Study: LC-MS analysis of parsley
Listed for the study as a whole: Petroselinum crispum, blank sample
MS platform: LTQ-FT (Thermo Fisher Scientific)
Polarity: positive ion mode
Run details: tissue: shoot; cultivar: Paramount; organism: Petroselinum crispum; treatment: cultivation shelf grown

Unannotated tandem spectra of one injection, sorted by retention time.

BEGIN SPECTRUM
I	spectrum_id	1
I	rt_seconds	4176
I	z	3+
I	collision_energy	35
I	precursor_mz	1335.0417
[1617.875]=100
[1608.925]=89
[1475.327]=48
[1369.793]=47
[1079.467]=46
[1419.516]=46
[1476.178]=39
[624.301]=38
[1480.870]=34
[1617.036]=31
[913.669]=28
[825.739]=27
[817.486]=23
[1983.841]=22
[1073.356]=20
[1925.080]=19
[1673.179]=18
[1500.162]=18
[1621.232]=17
[1559.588]=15
[1121.715]=15
[588.410]=15
[1267.452]=14
[1149.749]=12
[743.136]=10
[607.523]=10
[725.399]=10
[1266.430]=9
[1656.079]=8
[843.576]=7
[772.300]=7
[868.226]=7
[1302.573]=7
[991.422]=6
[1214.564]=6
[1619.339]=6
END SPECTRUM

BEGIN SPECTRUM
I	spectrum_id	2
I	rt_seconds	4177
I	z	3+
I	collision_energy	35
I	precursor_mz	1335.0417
[1476.633]=100
[1617.632]=85
[1608.366]=76
[1618.606]=75
[1475.843]=67
[1419.588]=42
[1370.320]=37
[1267.559]=36
[1127.999]=33
[1369.271]=33
[1311.262]=31
[1609.049]=30
[753.687]=25
[1582.087]=22
[1748.674]=21
[1574.575]=18
[1560.509]=18
[1266.877]=17
[1215.879]=16
[1592.219]=15
[1095.147]=15
[1783.926]=15
[579.301]=15
[1132.333]=14
[562.786]=14
[861.700]=13
[1293.925]=10
[623.574]=9
[579.998]=8
[1236.235]=8
[1072.885]=8
[1354.723]=7
[1268.592]=7
[724.108]=6
[625.323]=5
[655.264]=5
END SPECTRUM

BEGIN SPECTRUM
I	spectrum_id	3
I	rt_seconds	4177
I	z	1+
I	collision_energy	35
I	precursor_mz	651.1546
[271.073]=100
[519.152]=69
[619.312]=10
[565.131]=7
[433.227]=6
[633.302]=4
[475.199]=3
[501.315]=3
[632.381]=2
[403.244]=2
END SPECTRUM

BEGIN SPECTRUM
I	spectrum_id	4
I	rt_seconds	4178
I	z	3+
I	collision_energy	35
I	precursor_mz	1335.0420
[1080.806]=100
[1174.070]=43
[1525.839]=32
[951.390]=27
[1057.693]=25
[1245.491]=17
[579.307]=12
[1152.361]=11
END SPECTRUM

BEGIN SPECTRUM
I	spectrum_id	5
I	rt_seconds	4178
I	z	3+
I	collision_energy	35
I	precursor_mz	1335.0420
[1617.874]=100
[1419.665]=49
[1476.226]=46
[1369.527]=34
[1608.662]=31
[1475.421]=31
[1168.224]=27
[1693.733]=21
[1167.003]=21
[1609.491]=19
[1215.633]=18
[1266.410]=15
[1130.365]=14
[1505.149]=10
[1267.567]=10
[1476.977]=10
[1079.586]=10
[1713.343]=9
[1054.395]=9
[1749.144]=9
[1007.747]=9
[1242.131]=8
[1607.958]=8
[1040.402]=8
[1575.851]=8
[857.615]=7
[1173.315]=7
[509.286]=7
[1625.062]=6
[1297.636]=6
[1843.814]=6
[1106.403]=5
[1038.302]=5
[410.389]=4
[1231.480]=4
[491.083]=4
END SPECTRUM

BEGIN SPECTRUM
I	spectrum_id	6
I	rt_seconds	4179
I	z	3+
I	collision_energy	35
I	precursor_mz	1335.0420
[1618.704]=100
[1617.705]=76
[1749.601]=70
[1127.777]=54
[1476.170]=51
[1609.756]=43
[1370.773]=42
[1216.456]=35
[1367.231]=31
[914.339]=25
[1215.251]=23
[1053.552]=23
[1016.000]=22
[1419.798]=20
[1442.927]=19
[939.543]=18
[1823.159]=18
[1616.656]=17
[1300.909]=17
[1829.143]=16
[1101.687]=15
[606.222]=13
[1245.736]=12
[1040.999]=11
[1569.995]=11
[735.413]=10
[451.536]=9
[1168.552]=9
[1306.177]=9
[652.572]=8
[733.511]=7
[963.449]=7
[709.966]=6
[1317.908]=6
[490.936]=5
[1182.457]=4
END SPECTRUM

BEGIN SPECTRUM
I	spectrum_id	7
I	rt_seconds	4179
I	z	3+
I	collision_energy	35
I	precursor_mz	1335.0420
[1190.354]=100
[1135.008]=66
[1283.756]=62
[449.073]=26
[645.403]=25
[1317.268]=22
[1196.518]=10
END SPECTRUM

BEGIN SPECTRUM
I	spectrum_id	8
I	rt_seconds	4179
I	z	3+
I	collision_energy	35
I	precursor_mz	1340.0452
[1617.615]=100
[1496.677]=74
[1318.601]=60
[1306.980]=43
[1304.181]=42
[620.427]=41
[1322.938]=27
[1608.272]=24
[1475.580]=16
[1026.711]=12
[939.823]=9
[1077.387]=7
END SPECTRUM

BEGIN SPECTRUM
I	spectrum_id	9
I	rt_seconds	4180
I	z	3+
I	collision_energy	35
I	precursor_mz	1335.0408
[1475.812]=100
[1617.955]=75
[1476.519]=74
[1419.474]=71
[1618.688]=63
[1370.685]=61
[1369.791]=52
[1608.979]=50
[771.246]=38
[1128.070]=33
[1560.164]=22
[1054.507]=22
[1036.393]=21
[1477.127]=21
[1542.005]=20
[1620.004]=20
[1055.291]=20
[1298.663]=17
[1159.540]=17
[1574.604]=16
[1631.690]=14
[589.638]=14
[958.969]=13
[754.144]=13
[1526.418]=12
[1080.964]=12
[561.316]=12
[1168.507]=12
[1371.328]=12
[1268.725]=12
[1746.803]=11
[624.386]=11
[563.314]=10
[679.723]=10
[1267.500]=10
[1167.366]=10
END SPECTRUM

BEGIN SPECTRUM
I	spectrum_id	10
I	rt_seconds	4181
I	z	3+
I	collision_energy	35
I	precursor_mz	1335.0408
[1126.965]=100
[1305.130]=42
[532.296]=36
[538.612]=35
[1316.533]=23
[929.452]=15
END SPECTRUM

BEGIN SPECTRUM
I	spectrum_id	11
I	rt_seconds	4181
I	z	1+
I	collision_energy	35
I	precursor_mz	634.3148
[505.242]=100
[359.256]=73
[313.173]=19
[385.189]=19
[402.223]=17
[559.432]=15
[488.290]=14
[238.050]=11
[295.125]=8
[580.393]=8
[616.533]=8
[209.039]=8
[436.285]=6
[413.432]=5
[325.267]=5
[615.311]=5
[209.998]=5
[220.988]=4
[223.020]=4
[235.107]=4
[327.242]=4
[435.350]=3
[249.157]=3
[326.234]=3
[486.417]=3
[263.118]=3
[581.455]=3
[617.490]=2
[194.852]=2
[383.423]=2
[598.316]=2
END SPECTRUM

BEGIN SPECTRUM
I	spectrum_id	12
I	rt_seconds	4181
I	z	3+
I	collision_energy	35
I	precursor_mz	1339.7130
[1156.409]=100
[1226.627]=90
[816.596]=73
[1476.399]=30
[641.346]=28
[1280.810]=20
[889.128]=11
END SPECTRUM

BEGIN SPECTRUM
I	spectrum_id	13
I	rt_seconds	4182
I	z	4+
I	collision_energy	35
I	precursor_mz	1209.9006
[1800.453]=100
[1171.531]=64
[1147.185]=62
[816.471]=56
[1047.812]=52
[478.492]=49
[1306.796]=48
[368.392]=44
[1149.943]=42
[885.548]=34
[1119.163]=31
[1840.172]=29
[1172.587]=21
[1191.715]=15
[471.209]=15
[632.613]=13
[1356.664]=13
END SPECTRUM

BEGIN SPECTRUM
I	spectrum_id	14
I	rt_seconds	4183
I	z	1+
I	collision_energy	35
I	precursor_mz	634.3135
[505.375]=100
[359.236]=84
[313.149]=26
[402.251]=25
[488.216]=22
[559.540]=20
[385.189]=20
[209.080]=16
[295.203]=10
[616.419]=10
[580.414]=10
[238.133]=7
[436.295]=6
[615.551]=6
[326.387]=6
[191.202]=5
[413.301]=5
[263.213]=5
[617.422]=4
[235.172]=4
[327.321]=4
[221.200]=3
[210.063]=3
[486.223]=3
[277.021]=3
[203.099]=3
[597.385]=2
[437.235]=2
[207.013]=2
[193.028]=2
[558.883]=2
[249.281]=2
[573.779]=2
[341.248]=2
[223.221]=2
[581.323]=2
END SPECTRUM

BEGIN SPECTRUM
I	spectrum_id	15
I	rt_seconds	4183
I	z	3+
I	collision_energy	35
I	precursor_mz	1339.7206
[1126.899]=100
[1551.824]=84
[1247.744]=59
[1309.561]=57
[1695.275]=34
[1205.575]=32
[780.022]=27
[1070.503]=27
[1068.910]=25
[1177.396]=21
[1748.645]=13
[1249.547]=9
END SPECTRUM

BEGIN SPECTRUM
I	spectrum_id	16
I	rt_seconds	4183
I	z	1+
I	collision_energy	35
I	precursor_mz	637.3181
[425.334]=100
[453.311]=49
[507.337]=9
[361.259]=3
[426.393]=3
[619.381]=3
[315.235]=2
[404.345]=2
END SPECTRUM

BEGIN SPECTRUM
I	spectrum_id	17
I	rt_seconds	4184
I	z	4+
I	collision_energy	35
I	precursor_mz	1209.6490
[1349.036]=100
[1047.583]=99
[903.357]=91
[1314.065]=77
[1162.867]=64
[1191.693]=61
[1115.619]=60
[899.326]=55
[358.259]=43
[1126.597]=36
[1184.216]=33
[885.437]=33
[867.845]=21
[1739.470]=21
[1084.682]=16
[736.381]=13
[1038.404]=12
END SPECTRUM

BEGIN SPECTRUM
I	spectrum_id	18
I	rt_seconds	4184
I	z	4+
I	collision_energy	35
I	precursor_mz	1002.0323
[1080.277]=100
[1165.674]=64
[989.184]=33
[983.236]=31
[914.070]=25
[983.908]=23
[1169.300]=20
[1129.589]=19
[1167.487]=18
[916.034]=18
[592.897]=18
[1215.117]=17
[973.553]=16
[1371.261]=16
[1186.693]=16
[786.628]=15
[771.196]=14
[938.750]=14
[923.146]=12
[491.067]=12
[965.368]=12
[1216.194]=11
[758.524]=11
[1075.045]=11
[929.505]=10
[817.514]=10
[753.131]=10
[1369.932]=10
[484.560]=10
[587.835]=10
[939.844]=9
[517.250]=9
[371.981]=9
[1185.956]=8
[312.233]=8
[443.199]=8
END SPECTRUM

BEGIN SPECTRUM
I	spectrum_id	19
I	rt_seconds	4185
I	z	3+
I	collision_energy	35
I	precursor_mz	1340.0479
[953.157]=100
[1321.848]=42
[1321.160]=37
[455.327]=24
[1177.646]=21
[760.572]=17
[1213.321]=12
[1377.935]=6
[530.525]=6
END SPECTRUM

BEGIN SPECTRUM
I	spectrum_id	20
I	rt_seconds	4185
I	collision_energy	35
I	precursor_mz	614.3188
[596.512]=100
[595.489]=98
[604.579]=31
[537.392]=24
[413.224]=23
[477.514]=20
[597.434]=19
[576.429]=17
[521.358]=17
[492.256]=16
[564.354]=16
[518.633]=15
[514.409]=15
[382.936]=15
[465.910]=14
[460.697]=14
[577.365]=14
[585.382]=12
[540.711]=12
[336.169]=12
[441.306]=12
[525.255]=12
[567.667]=12
[449.008]=12
[476.160]=12
[533.642]=11
[526.140]=11
[351.376]=11
[320.918]=11
[395.315]=10
[343.322]=10
[279.223]=10
[553.726]=10
[206.816]=10
[579.249]=9
[578.252]=9
END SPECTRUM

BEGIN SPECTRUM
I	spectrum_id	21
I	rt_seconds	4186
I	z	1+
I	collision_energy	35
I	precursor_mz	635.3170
[505.275]=100
[359.220]=75
[313.138]=25
[402.179]=22
[506.287]=22
[360.282]=15
[385.310]=13
[488.269]=12
[559.410]=12
[295.191]=9
[209.036]=8
[616.510]=6
[326.340]=6
[489.376]=5
[238.144]=5
[403.353]=5
[413.276]=5
[210.106]=4
[235.135]=4
[325.254]=4
[191.156]=4
[327.318]=4
[617.394]=4
[328.351]=4
[223.112]=4
[314.176]=3
[386.260]=3
[560.528]=3
[487.511]=3
[381.226]=3
[303.200]=3
[249.191]=2
[263.147]=2
[384.691]=2
[193.101]=2
[207.185]=2
END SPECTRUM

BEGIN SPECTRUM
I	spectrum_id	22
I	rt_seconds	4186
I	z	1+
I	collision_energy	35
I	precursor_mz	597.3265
[579.471]=100
[578.287]=36
[460.160]=33
[553.445]=20
[536.503]=15
[565.737]=15
[510.818]=14
[580.504]=14
[543.725]=14
[302.153]=13
[455.316]=13
[343.208]=13
[484.256]=13
[434.499]=13
[525.656]=13
[539.502]=13
[509.592]=12
[238.194]=12
[325.235]=12
[479.246]=11
[523.323]=11
[448.441]=11
[532.709]=11
[313.195]=10
[537.269]=10
[423.307]=9
[317.010]=9
[277.287]=9
[461.180]=9
[551.283]=8
[367.447]=8
[464.757]=8
[267.195]=8
[499.208]=8
[409.168]=8
[397.336]=7
END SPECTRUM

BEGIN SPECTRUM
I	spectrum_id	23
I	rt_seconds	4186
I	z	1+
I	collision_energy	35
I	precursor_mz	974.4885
[812.408]=100
[683.506]=37
[665.671]=17
[845.429]=14
[794.570]=9
[665.052]=8
[737.543]=6
[956.465]=5
[899.612]=4
[827.520]=4
[776.590]=2
[731.434]=2
[742.324]=2
END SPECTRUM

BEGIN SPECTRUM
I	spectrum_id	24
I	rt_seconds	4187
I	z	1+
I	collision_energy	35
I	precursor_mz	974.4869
[812.488]=100
[683.347]=35
[665.409]=24
[845.419]=12
[737.590]=8
[899.551]=4
[827.436]=4
[956.594]=3
[580.388]=2
[794.616]=2
[793.903]=2
END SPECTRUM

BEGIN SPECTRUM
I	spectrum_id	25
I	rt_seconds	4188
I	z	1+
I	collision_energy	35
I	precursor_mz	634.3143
[505.263]=100
[359.219]=69
[313.130]=26
[506.327]=24
[402.137]=22
[360.194]=15
[488.287]=14
[385.270]=11
[209.080]=9
[559.309]=8
[295.196]=7
[238.048]=6
[191.094]=6
[617.328]=5
[489.292]=5
[210.190]=5
[386.236]=5
[616.418]=5
[326.309]=5
[560.423]=5
[403.292]=4
[413.315]=4
[263.099]=4
[192.829]=4
[327.246]=4
[314.225]=4
[328.222]=3
[296.116]=2
[235.102]=2
[367.274]=2
[220.928]=2
END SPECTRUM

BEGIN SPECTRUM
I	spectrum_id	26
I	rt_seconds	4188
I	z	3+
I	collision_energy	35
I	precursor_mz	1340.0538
[1748.085]=100
[1107.239]=51
[1312.040]=51
[1293.194]=47
[1288.914]=40
[1375.656]=27
[1322.114]=19
[1243.003]=14
END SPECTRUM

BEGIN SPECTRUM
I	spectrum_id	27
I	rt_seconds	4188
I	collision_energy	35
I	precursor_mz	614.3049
[596.450]=100
[595.413]=67
[569.276]=22
[553.548]=20
[586.794]=19
[442.740]=19
[542.335]=19
[567.519]=18
[534.603]=18
[597.526]=15
[520.934]=15
[562.466]=14
[408.247]=13
[539.334]=13
[605.200]=12
[581.207]=11
[475.581]=11
[306.196]=10
[584.925]=10
[413.378]=9
[472.098]=9
[560.475]=9
[492.464]=8
[273.958]=8
[289.173]=8
[323.351]=8
[433.533]=8
[515.654]=8
[569.974]=8
[579.038]=7
[611.397]=7
[591.649]=7
[395.173]=7
[397.485]=7
[580.508]=7
[467.185]=7
END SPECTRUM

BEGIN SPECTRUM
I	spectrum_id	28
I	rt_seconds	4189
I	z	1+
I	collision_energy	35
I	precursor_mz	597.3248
[579.322]=100
[578.698]=59
[435.355]=32
[409.346]=30
[330.098]=30
[553.502]=26
[580.587]=22
[561.257]=20
[417.412]=18
[538.215]=16
[328.777]=15
[339.188]=15
[506.854]=14
[515.349]=13
[447.127]=13
[337.282]=13
[425.144]=12
[342.180]=11
[551.159]=10
[347.356]=10
[539.278]=10
[536.793]=9
[332.790]=9
[286.959]=8
[365.306]=8
[303.333]=8
[451.298]=8
[564.464]=8
[388.679]=8
[575.585]=7
[432.449]=7
[522.856]=7
[269.331]=7
[480.002]=6
[404.288]=6
[401.275]=6
END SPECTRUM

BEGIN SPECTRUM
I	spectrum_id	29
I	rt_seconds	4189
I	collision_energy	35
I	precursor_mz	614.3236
[595.404]=100
[596.122]=51
[581.334]=37
[597.177]=33
[534.476]=30
[578.335]=30
[605.029]=25
[529.170]=24
[369.263]=24
[585.442]=23
[567.889]=21
[571.542]=20
[553.768]=20
[541.355]=19
[516.719]=17
[468.436]=17
[577.636]=17
[433.496]=17
[414.184]=17
[548.990]=15
[486.500]=14
[518.394]=14
[590.835]=14
[481.048]=13
[472.042]=13
[470.455]=12
[460.967]=12
[497.461]=12
[554.993]=12
[566.266]=11
[586.718]=11
[403.312]=11
[310.097]=11
[364.034]=11
[514.281]=11
[522.869]=11
END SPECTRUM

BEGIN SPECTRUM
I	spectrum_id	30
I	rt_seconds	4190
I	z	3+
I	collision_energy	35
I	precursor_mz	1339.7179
[1609.629]=100
[1476.409]=93
[1618.483]=91
[1617.717]=48
[913.959]=46
[1560.528]=42
[1370.059]=32
[1955.087]=28
[1361.351]=28
[1244.814]=23
[1477.333]=23
[1273.359]=21
[1419.478]=20
[1178.770]=19
[1304.729]=18
[1051.072]=18
[1243.746]=16
[1186.921]=10
[1358.669]=10
[620.491]=5
[639.635]=3
END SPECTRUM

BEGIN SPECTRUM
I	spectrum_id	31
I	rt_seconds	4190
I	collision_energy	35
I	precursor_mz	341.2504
[323.249]=100
[247.233]=5
[121.111]=3
[135.083]=3
[283.233]=3
[299.375]=2
[161.051]=2
[109.007]=2
[313.295]=2
END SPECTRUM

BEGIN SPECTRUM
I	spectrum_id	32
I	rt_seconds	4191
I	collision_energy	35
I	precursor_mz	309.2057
[291.180]=100
[273.249]=9
[281.078]=4
[249.237]=3
[255.156]=2
END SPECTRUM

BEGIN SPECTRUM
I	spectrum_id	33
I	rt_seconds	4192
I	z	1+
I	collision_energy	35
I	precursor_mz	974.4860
[812.438]=100
[813.435]=39
[683.418]=33
[665.477]=19
[845.377]=14
[684.361]=13
[794.413]=7
[666.573]=6
[846.454]=5
[737.595]=5
[899.616]=3
[956.491]=3
[795.512]=3
END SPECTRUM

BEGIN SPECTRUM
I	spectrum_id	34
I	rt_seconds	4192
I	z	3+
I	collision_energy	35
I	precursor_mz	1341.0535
[1049.085]=100
[1608.380]=94
[1475.141]=93
[1145.396]=91
[1476.111]=73
[1323.651]=69
[1015.607]=45
[1610.389]=41
[1419.746]=34
[624.608]=34
[1341.052]=33
[784.973]=28
[1619.072]=23
[1692.380]=21
[1158.656]=14
END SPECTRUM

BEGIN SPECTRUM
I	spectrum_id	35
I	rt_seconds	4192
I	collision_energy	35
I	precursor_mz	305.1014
[203.038]=100
[287.161]=6
END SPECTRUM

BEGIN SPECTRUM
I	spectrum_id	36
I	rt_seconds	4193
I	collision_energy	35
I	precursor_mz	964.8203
[946.462]=100
[947.464]=53
[932.661]=27
[782.228]=26
[918.121]=24
[921.479]=15
[802.638]=15
[587.529]=14
[740.005]=14
[853.112]=13
[844.609]=13
[771.257]=13
[744.646]=12
[830.820]=12
[310.301]=12
[655.688]=11
[742.808]=11
[928.547]=11
[804.012]=11
[434.133]=11
[747.452]=11
[625.392]=11
[784.619]=10
[270.975]=9
[691.597]=9
[826.039]=8
[676.544]=8
[929.286]=7
[770.066]=7
[561.388]=7
[572.605]=7
[851.498]=6
[944.635]=5
[849.558]=5
[839.284]=5
[870.022]=4
END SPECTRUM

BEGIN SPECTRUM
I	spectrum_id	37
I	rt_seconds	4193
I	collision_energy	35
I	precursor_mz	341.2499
[323.256]=100
[247.308]=6
[299.185]=3
[283.258]=3
[305.293]=3
[135.109]=3
[108.989]=3
[121.111]=2
[147.021]=2
[149.153]=2
[231.140]=2
[175.083]=2
[160.985]=2
[245.201]=2
[217.211]=2
END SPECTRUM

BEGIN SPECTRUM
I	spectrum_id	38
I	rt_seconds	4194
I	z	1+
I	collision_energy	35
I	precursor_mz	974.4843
[812.439]=100
[813.536]=33
[683.364]=33
[665.413]=22
[845.434]=17
[684.523]=13
[666.579]=8
[794.299]=6
[737.486]=6
[899.520]=5
[846.384]=5
[795.541]=4
[738.608]=3
[900.426]=2
[828.627]=2
END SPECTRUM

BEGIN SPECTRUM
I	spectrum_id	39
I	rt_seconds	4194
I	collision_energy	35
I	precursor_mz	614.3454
[595.367]=100
[596.471]=87
[580.767]=51
[421.437]=48
[570.536]=45
[568.348]=40
[604.818]=37
[575.816]=35
[285.288]=33
[541.931]=32
[497.910]=30
[475.651]=28
[592.838]=28
[464.438]=28
[567.159]=26
[590.470]=24
[597.405]=24
[489.309]=24
[533.529]=23
[279.261]=22
[553.874]=21
[400.452]=20
[585.545]=19
[588.163]=19
[522.278]=19
[397.369]=18
[581.414]=18
[495.466]=18
[537.623]=18
[535.564]=18
[289.358]=17
[398.010]=17
[433.441]=17
[352.113]=16
[441.123]=16
[310.355]=16
END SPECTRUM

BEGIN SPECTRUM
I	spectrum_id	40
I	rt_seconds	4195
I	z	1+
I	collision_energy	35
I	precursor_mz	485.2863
[467.307]=100
[313.345]=27
[457.168]=24
[449.296]=23
[455.481]=18
[425.292]=17
[447.765]=16
[439.268]=15
[277.199]=14
[443.672]=13
[411.272]=13
[476.093]=13
[457.905]=13
[441.225]=12
[465.296]=10
[442.662]=10
[452.978]=9
[382.326]=9
[339.120]=8
[421.313]=7
[305.182]=7
[397.444]=7
[399.283]=6
[244.853]=6
[179.970]=6
[330.818]=6
[376.360]=6
[471.173]=6
[230.253]=5
[301.356]=5
[254.117]=5
[408.499]=5
[369.447]=5
[375.192]=5
[359.307]=4
[309.111]=4
END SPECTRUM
